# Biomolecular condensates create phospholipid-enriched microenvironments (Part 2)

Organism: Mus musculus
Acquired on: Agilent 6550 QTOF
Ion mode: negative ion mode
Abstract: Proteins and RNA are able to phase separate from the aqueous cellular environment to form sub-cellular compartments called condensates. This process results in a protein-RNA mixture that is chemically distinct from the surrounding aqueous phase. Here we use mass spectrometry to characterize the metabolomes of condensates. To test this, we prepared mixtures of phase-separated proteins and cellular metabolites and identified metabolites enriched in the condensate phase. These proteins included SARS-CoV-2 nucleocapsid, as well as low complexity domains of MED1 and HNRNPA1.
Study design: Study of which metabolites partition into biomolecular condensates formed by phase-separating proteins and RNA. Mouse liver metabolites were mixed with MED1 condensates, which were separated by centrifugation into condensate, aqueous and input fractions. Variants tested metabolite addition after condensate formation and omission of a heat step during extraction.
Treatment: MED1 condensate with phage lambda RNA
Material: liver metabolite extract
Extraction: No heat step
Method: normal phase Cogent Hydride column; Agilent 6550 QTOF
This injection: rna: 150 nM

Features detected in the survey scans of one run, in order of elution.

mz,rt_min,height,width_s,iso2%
194.012,1.19,1.4e4,14,-
837.030,1.19,1.2e4,14,-
829.031,1.19,1.1e4,12,-
431.088,1.21,2.7e4,14,-
790.379,1.21,2.3e4,7,-
146.988,1.21,2.2e4,47,-
351.012,1.21,1.7e4,11,-
340.043,1.21,1.3e4,6,-
484.014,1.21,1.2e4,24,-
873.035,1.21,1.1e4,7,-
317.038,1.22,3.0e4,7,-
183.005,1.22,2.8e4,7,-
416.088,1.22,1.8e4,10,-
789.030,1.22,1.4e4,26,-
174.041,1.22,1.4e4,8,-
351.047,1.22,1.4e4,6,-
761.026,1.22,1.4e4,18,-
138.891,1.22,1.3e4,15,-
286.001,1.22,1.2e4,14,-
859.033,1.22,1.2e4,14,-
835.033,1.22,1.2e4,14,-
805.027,1.22,1.2e4,15,-
831.028,1.22,1.1e4,12,-
720.030,1.22,1.1e4,9,-
843.032,1.22,1.1e4,7,-
616.030,1.22,1.1e4,9,-
173.057,1.24,2.3e4,17,-
292.995,1.24,1.8e4,17,-
715.026,1.24,1.5e4,71,-
263.000,1.24,1.5e4,11,-
330.162,1.24,1.4e4,16,-
302.017,1.24,1.4e4,7,-
433.012,1.24,1.4e4,23,-
222.950,1.24,1.3e4,10,-
845.030,1.24,1.2e4,24,-
851.031,1.24,1.2e4,17,-
728.029,1.24,1.1e4,10,-
652.027,1.24,1.1e4,6,-
726.027,1.24,1.1e4,6,-
328.169,1.26,2.2e4,35,-
